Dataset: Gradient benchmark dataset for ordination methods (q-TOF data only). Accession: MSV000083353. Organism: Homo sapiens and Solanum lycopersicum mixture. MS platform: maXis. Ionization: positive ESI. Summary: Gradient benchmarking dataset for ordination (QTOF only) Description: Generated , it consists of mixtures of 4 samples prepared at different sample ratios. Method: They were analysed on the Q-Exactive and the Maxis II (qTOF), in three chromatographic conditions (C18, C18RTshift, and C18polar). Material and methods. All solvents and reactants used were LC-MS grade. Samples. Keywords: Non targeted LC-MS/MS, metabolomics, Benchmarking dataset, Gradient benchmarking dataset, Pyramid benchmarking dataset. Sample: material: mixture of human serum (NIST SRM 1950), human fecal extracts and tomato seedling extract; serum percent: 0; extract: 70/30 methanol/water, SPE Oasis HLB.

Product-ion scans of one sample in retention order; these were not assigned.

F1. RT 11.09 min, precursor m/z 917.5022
strong (>30%): 519.171 520.174
medium (5-30%): 403.280 533.152 417.142 535.312 437.233 501.172 453.158 515.134 303.271 449.133 401.230 333.172 459.150 210.919 359.226 402.231

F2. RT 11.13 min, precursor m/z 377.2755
strong (>30%): 113.058
medium (5-30%): 295.259 125.020 109.100 121.100 95.049 296.268 101.026 161.011 186.135 219.213 319.260 263.231 199.021 133.062
weak (<5%): 93.061 173.135 127.040

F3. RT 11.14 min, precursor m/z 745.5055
strong (>30%): 307.225 259.203 583.431 333.241 377.265
medium (5-30%): 147.116 584.440 308.228 241.198 159.119 175.150 171.116 161.131 133.100 131.084 231.212 121.099 334.245

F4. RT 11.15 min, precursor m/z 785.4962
strong (>30%): 184.073
medium (5-30%): 491.260 403.283 369.233 393.231 411.249 351.221 185.079 377.269 535.290 404.289 492.263
weak (<5%): 335.263 394.234 307.225 277.252 375.221 536.294

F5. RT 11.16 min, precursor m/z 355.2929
strong (>30%): 113.059 95.048 277.253
medium (5-30%): 295.263 114.063 278.258
weak (<5%): 96.052 95.085 119.086 296.266 105.068 133.099 109.064

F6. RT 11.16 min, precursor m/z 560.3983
strong (>30%): 277.252
medium (5-30%): 295.262 278.256 197.048 113.058 187.027 173.010 95.048 183.031 209.082 411.206 309.171 201.040 399.205 211.076 199.044 185.028
weak (<5%): 413.198

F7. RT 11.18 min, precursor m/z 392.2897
strong (>30%): 136.039
medium (5-30%): 374.268 108.044 154.049 110.059 137.043 375.270
weak (<5%): 234.114 138.057 348.289 95.086 164.034 239.236 109.100 276.158 248.129 206.081 97.097

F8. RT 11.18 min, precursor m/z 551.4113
strong (>30%): 351.223 369.229 206.126 219.016 113.059 295.263 215.130 277.253 453.253 374.256 352.223
medium (5-30%): 393.230 224.136 191.024 201.006 278.261 248.136 177.005

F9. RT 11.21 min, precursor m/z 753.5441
strong (>30%): 377.265 399.251
medium (5-30%): 378.270 400.254
weak (<5%): 403.284 125.020 379.273 401.260

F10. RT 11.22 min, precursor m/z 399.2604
strong (>30%): 115.962 133.974 117.960 353.961 247.929 107.087 147.952 157.017 109.102 324.158 323.138 149.981 145.104 267.100 188.011 123.080 77.041

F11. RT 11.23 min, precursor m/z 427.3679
strong (>30%): 201.163 215.180 189.163 175.146 187.148 147.115 177.163 161.132
medium (5-30%): 133.100 203.179 163.148 109.100 409.347 145.100 119.084 121.100 159.115 135.114

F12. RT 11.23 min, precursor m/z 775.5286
strong (>30%): 399.250
medium (5-30%): 400.254 403.282 395.275
weak (<5%): 392.280 401.259 396.279 377.267

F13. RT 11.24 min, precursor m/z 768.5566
strong (>30%): 392.279
medium (5-30%): 395.277 393.284 399.250 136.040
weak (<5%): 400.256 374.270 391.277 396.281 394.287 239.237 377.261 154.053

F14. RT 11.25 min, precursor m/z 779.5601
strong (>30%): 403.281 399.251
medium (5-30%): 400.254 404.285 405.296 392.277
weak (<5%): 401.259 395.277 184.074

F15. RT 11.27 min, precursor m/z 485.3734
strong (>30%): 483.348 465.328
medium (5-30%): 466.333 181.052 193.159 202.049 321.269 483.286 354.287 293.102

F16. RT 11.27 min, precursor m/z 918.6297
strong (>30%): 490.295 491.297
medium (5-30%): 337.253 508.305 338.257 492.311 319.242 526.315 357.276
weak (<5%): 509.310 900.599 882.590 883.587 864.563 339.274 355.255 865.578 527.317

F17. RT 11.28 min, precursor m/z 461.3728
strong (>30%): 165.091 149.097
medium (5-30%): 205.122 203.107 177.089 427.359 191.106 150.100 163.113 166.092 219.136 177.127 217.125
weak (<5%): 137.096 201.128 189.093 189.126 135.115

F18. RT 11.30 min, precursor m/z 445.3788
strong (>30%): 165.091 149.096 205.122 191.106
medium (5-30%): 203.107 231.140 177.092 150.098 151.073 166.094 163.111 109.102 201.129 216.113 189.128 219.139 137.096 91.054

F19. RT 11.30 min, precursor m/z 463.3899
strong (>30%): 165.091
medium (5-30%): 205.122 191.107 177.090 203.107 149.095 427.357 163.111 166.094 219.138 231.138 175.111 201.126 217.121
weak (<5%): 428.358 203.141 189.126 187.109

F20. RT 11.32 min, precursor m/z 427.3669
strong (>30%): 165.091
medium (5-30%): 205.122 191.107 177.091 149.096 166.094 203.106 163.112 219.137 189.089 137.095
weak (<5%): 175.112 187.111 201.128 135.079 204.111 203.144 192.109

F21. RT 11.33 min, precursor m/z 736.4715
strong (>30%): 308.090 179.047 165.089 233.059
medium (5-30%): 162.021 309.095 245.059 234.063 184.072
weak (<5%): 429.370 310.090 291.064 428.360 181.048 180.052 130.046 189.035 292.064

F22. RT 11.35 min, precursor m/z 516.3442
strong (>30%): 178.050 238.071 160.039 134.059
medium (5-30%): 196.059 239.073 179.054
weak (<5%): 132.045 144.053 135.065 161.044 374.263

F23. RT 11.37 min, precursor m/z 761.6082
strong (>30%): 403.282 381.297 184.072
medium (5-30%): 404.285 382.301 307.226
weak (<5%): 405.294 301.213 185.074 219.176

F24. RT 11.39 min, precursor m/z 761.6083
strong (>30%): 403.281 381.298
medium (5-30%): 404.285 184.073 382.302 307.227 219.174
weak (<5%): 405.291 275.199 581.418

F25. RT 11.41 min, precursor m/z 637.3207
strong (>30%): 581.242 393.087 337.024 525.179
medium (5-30%): 582.245 526.184 147.116 469.119 239.045 583.248 394.091
weak (<5%): 338.026 295.107

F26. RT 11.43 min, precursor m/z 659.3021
strong (>30%): 339.286
medium (5-30%): 340.286 335.251 147.115 337.269 336.262 657.460 393.074 279.120 355.246 622.025 391.176 243.101 94.074 133.102 331.204 149.136 341.203

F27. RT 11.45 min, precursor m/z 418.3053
strong (>30%): 136.038
medium (5-30%): 152.034 154.052 218.082 260.131 250.108 290.175 246.116 400.283 97.101 180.025 232.098 264.120 108.042 110.061 222.078 204.064 236.097

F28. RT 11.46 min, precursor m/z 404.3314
strong (>30%): 120.080 166.086
medium (5-30%): 121.083 135.969 321.274 113.057 103.057 114.062
weak (<5%): 125.019 109.099 107.049 95.046 393.980 122.088 116.971 133.971 197.116 144.976

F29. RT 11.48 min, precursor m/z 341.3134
strong (>30%): 95.085 109.100
medium (5-30%): 123.115 81.069 97.098 93.069 110.105 137.131 82.078 281.268 79.055 77.039 124.118 179.183 195.015

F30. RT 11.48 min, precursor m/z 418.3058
strong (>30%): 136.038 152.034
medium (5-30%): 154.049 232.098 218.081 250.107 400.285 108.043 236.091 204.066 260.127 246.113 180.028 137.043 222.075 264.122 220.098 109.101

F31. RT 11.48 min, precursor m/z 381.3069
strong (>30%): 113.058
medium (5-30%): 95.049 95.085 321.279 303.269 105.066 96.050 114.062 81.070 93.066 322.279 145.098 239.201
weak (<5%): 121.100 107.050 149.090 153.001 79.053

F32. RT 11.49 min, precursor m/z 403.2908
strong (>30%): 113.060 120.080 125.020 133.974 166.087
medium (5-30%): 149.057 148.962 321.278 117.956 204.973 116.969 373.937 113.042 117.071 343.258 120.037 109.098

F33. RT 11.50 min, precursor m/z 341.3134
strong (>30%): 95.085 109.100
medium (5-30%): 123.114 81.070 97.098 96.089 110.103 79.045 93.072 281.283
weak (<5%): 82.070 137.134 83.083 124.117 107.085 138.134 98.107 94.078

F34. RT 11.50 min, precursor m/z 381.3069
strong (>30%): 113.058 95.047
medium (5-30%): 303.269 98.975 117.072 114.062 91.054 96.053 107.051 207.173 135.117 105.068 321.280 173.133 119.085 221.189 159.119
weak (<5%): 109.098

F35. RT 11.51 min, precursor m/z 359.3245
strong (>30%): 95.084 109.100
medium (5-30%): 81.069 123.116 97.099 281.285 96.089 137.131 93.068 91.055
weak (<5%): 151.147 110.104 79.053 111.113 263.274 282.284 107.085 82.074

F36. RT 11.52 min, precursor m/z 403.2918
strong (>30%): 125.021 113.059 95.048
medium (5-30%): 321.287 181.124 121.100 159.115 239.203 343.261 225.199 137.061 147.118 135.130 221.188 247.239 117.961 344.275 374.005

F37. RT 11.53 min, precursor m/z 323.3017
strong (>30%): 113.058 95.048 95.085
medium (5-30%): 109.102 239.203 133.107 145.101 111.110 135.114 114.065 149.129 121.066 123.113 201.050 124.123 187.016 105.063 131.081

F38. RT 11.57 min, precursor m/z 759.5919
strong (>30%): 403.281
medium (5-30%): 184.073 379.281 404.286 381.297 380.286
weak (<5%): 405.289 403.213

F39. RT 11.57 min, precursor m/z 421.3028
strong (>30%): 137.059 177.091 136.040 138.066 400.333 331.217 401.332 178.094
medium (5-30%): 152.033 154.050 144.081 150.063 250.109 109.099 313.200 161.061 232.097 110.057

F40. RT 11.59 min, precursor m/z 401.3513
strong (>30%): 137.059 177.090
medium (5-30%): 191.106 163.075 138.063
weak (<5%): 109.064 178.094 151.075 149.095 121.064

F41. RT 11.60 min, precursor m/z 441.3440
strong (>30%): 158.033 305.283
medium (5-30%): 306.283 199.074 159.036 160.049 176.046 191.180 189.164 303.264
weak (<5%): 422.316 213.090 109.102 193.002 121.098 163.108 107.085 283.167

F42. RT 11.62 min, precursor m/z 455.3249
strong (>30%): 173.021
medium (5-30%): 174.024 165.090
weak (<5%): 437.303 191.036 305.279 85.029 131.986 439.316 200.068 377.301 123.112 295.297 438.312

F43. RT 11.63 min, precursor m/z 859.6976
strong (>30%): 441.331 440.326
medium (5-30%): 442.338 857.658 598.426 485.363 856.650
weak (<5%): 599.428 486.363 574.356 441.263 283.020 691.406 440.254 857.562 441.225 481.328

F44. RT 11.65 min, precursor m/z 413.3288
strong (>30%): 253.197 187.122 300.179 395.306 270.208 315.205 271.201 171.121 157.101 213.141 285.234 143.089
medium (5-30%): 173.132 199.125 331.218 367.307 121.100 328.206

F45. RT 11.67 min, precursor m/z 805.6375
strong (>30%): 421.295 407.312
medium (5-30%): 422.297 408.318 418.291 184.074 462.257 403.284 335.255 423.292 291.200 419.295 463.264 347.184 404.265 261.267
weak (<5%): 335.233 353.232

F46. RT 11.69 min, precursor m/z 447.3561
strong (>30%): 151.075
medium (5-30%): 191.107 165.090 150.069 152.080 400.333 428.327 177.091 149.096 205.126 189.127 175.073
weak (<5%): 192.111 429.329 123.078 189.088 206.125 401.329

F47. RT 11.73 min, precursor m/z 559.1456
strong (>30%): 225.058 287.010 301.063 357.068 299.064 356.063 226.044 223.060 286.005 224.061 285.002
medium (5-30%): 324.043 373.102 340.049 300.062 358.063 227.054 292.013

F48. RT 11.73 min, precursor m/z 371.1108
strong (>30%): 285.009 266.998 268.980 299.059 286.011
medium (5-30%): 303.021 167.053 287.010 169.036 269.978 281.051 300.065 149.043 283.024
weak (<5%): 301.052 304.018 324.326 225.038

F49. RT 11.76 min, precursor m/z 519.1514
strong (>30%): 299.061 167.056 344.977
medium (5-30%): 281.051 300.061 301.059 239.096 345.979 149.045 359.025 415.043 168.056 226.044 326.973 360.028 225.045 282.053 283.026

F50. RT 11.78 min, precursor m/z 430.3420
strong (>30%): 120.079 166.086
medium (5-30%): 121.084
weak (<5%): 149.059 103.053 131.047 111.081 168.091 107.085 97.100 167.085

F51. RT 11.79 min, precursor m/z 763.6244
strong (>30%): 379.281 407.312
medium (5-30%): 380.285 408.315 184.073
weak (<5%): 409.319 381.286

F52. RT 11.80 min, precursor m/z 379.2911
strong (>30%): 179.144
medium (5-30%): 297.280 279.265 153.016 199.025 219.012 197.044 249.095 201.010 116.985 280.272 165.001 217.016 123.083 163.010 297.256 189.164 186.032

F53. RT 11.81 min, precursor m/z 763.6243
strong (>30%): 379.281 407.313
medium (5-30%): 380.284 408.316
weak (<5%): 250.177 184.073 381.287

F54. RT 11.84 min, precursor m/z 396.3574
strong (>30%): 132.101 86.095
medium (5-30%): 121.099 135.115 95.083 87.100 81.068 107.087 133.104 149.129 173.008 185.011 123.110 109.102 189.005 93.070 110.103 97.099

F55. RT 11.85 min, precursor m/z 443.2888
strong (>30%): 383.254 136.038 165.091 95.048 123.115 191.104 301.251 107.087 149.096 161.134 191.173
medium (5-30%): 260.124 371.250 137.097 189.123 149.138 171.115 385.274

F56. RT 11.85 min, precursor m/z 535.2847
strong (>30%): 507.278 435.252 447.223 508.277 434.249
medium (5-30%): 509.283 299.065 433.204 520.243 203.175 355.077 437.260 189.021 461.229 476.316 533.269 244.087 463.276

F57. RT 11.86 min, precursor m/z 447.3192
strong (>30%): 149.095
medium (5-30%): 387.282 165.091 150.098 388.290 95.086 152.034 444.280 135.116 445.287 305.286 327.273 287.273
weak (<5%): 121.100 175.144 191.105 149.132 274.138

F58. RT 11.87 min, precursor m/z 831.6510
strong (>30%): 447.307 448.312
medium (5-30%): 407.313
weak (<5%): 408.316 387.286 449.314 443.275

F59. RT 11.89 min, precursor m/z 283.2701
strong (>30%): 121.100 107.084 95.084 149.131 135.118 109.100 93.069 125.096 139.112 97.100
medium (5-30%): 123.117 97.063 163.149 81.067 111.079 205.195 79.053 111.117

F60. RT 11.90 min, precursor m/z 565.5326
strong (>30%): 265.252 247.241 135.116 149.132 163.148
medium (5-30%): 121.100 266.255 153.126 139.111 191.179 109.100 248.245 177.164 167.142 123.116 95.085 111.115 181.160

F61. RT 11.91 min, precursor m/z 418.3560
strong (>30%): 137.059 177.090
medium (5-30%): 191.106 138.065 136.048 163.074 400.333 189.004 178.093 152.034 150.065 151.073 153.055 185.012 401.340 192.114 255.211 273.224

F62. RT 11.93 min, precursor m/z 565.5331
strong (>30%): 265.252 247.242 135.116 149.132 121.100
medium (5-30%): 163.147 266.256 177.163 95.084 109.100 191.179 153.127 139.111 97.100 248.244 107.084 123.116 167.142

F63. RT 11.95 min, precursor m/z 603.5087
strong (>30%): 339.221
medium (5-30%): 357.230 321.209 340.222 184.073 321.242 322.240 358.237
weak (<5%): 322.215 203.187 121.099 111.080 147.118 601.480 199.150 157.105 187.147 123.116

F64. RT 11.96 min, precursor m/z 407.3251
strong (>30%): 136.038 339.219
medium (5-30%): 109.100 405.303 154.049 93.070 95.085 108.044 135.117 137.040 110.057 388.276 362.297 107.087 357.228 121.099 340.220
weak (<5%): 321.204

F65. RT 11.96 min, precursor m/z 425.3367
strong (>30%): 121.100 95.085 109.101 147.115 107.085 133.101 135.117 161.132 119.085 93.069 149.131 91.052 287.270 175.148
medium (5-30%): 105.069 177.162 123.117 205.195

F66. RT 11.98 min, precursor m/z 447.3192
strong (>30%): 387.287
medium (5-30%): 388.289 125.019 165.088 166.092 107.084 149.094
weak (<5%): 191.109

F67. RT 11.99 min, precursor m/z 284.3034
strong (>30%): 97.062 107.086 109.100 93.068 121.101 228.891 111.117 135.116 110.104 97.099 105.054 91.052 121.082 130.122 116.106 209.182 149.132
medium (5-30%): 83.071

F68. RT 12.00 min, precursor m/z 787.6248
strong (>30%): 405.297
medium (5-30%): 406.300 184.073 785.482
weak (<5%): 407.309 403.280 401.305 185.078 402.301

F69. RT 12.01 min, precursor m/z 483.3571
strong (>30%): 481.363 284.084 251.125
medium (5-30%): 339.219 159.122 188.076 279.113 194.990 151.145 172.915 200.192 149.131 165.032 261.177 294.950 415.248 197.122

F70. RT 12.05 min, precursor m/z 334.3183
strong (>30%): 95.084 154.123 93.067 278.248 107.083 109.100 261.222 152.108 110.061 98.059 180.142 131.082 135.118 168.132 210.224 145.100 151.113 140.106

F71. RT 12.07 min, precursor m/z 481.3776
strong (>30%): 228.902 421.220 339.221 85.028 288.931 376.210 165.019 211.041 271.220 153.992 189.129 153.063 463.352

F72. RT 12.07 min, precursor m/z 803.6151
strong (>30%): 405.296 421.293
medium (5-30%): 406.301 423.285 422.296 423.320 407.309 184.071
weak (<5%): 278.249 361.273 313.273 688.482 406.231 422.353 521.184 801.491 419.275 439.148

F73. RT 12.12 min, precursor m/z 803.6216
strong (>30%): 405.298 421.292
medium (5-30%): 406.300 422.294
weak (<5%): 423.303 407.305 361.270

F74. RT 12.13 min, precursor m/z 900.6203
strong (>30%): 508.303 355.263 492.309 864.584 309.258 357.279 356.266
medium (5-30%): 865.577 509.313 711.541 337.249 866.578 339.268 493.315 526.317 882.584 405.299 245.151
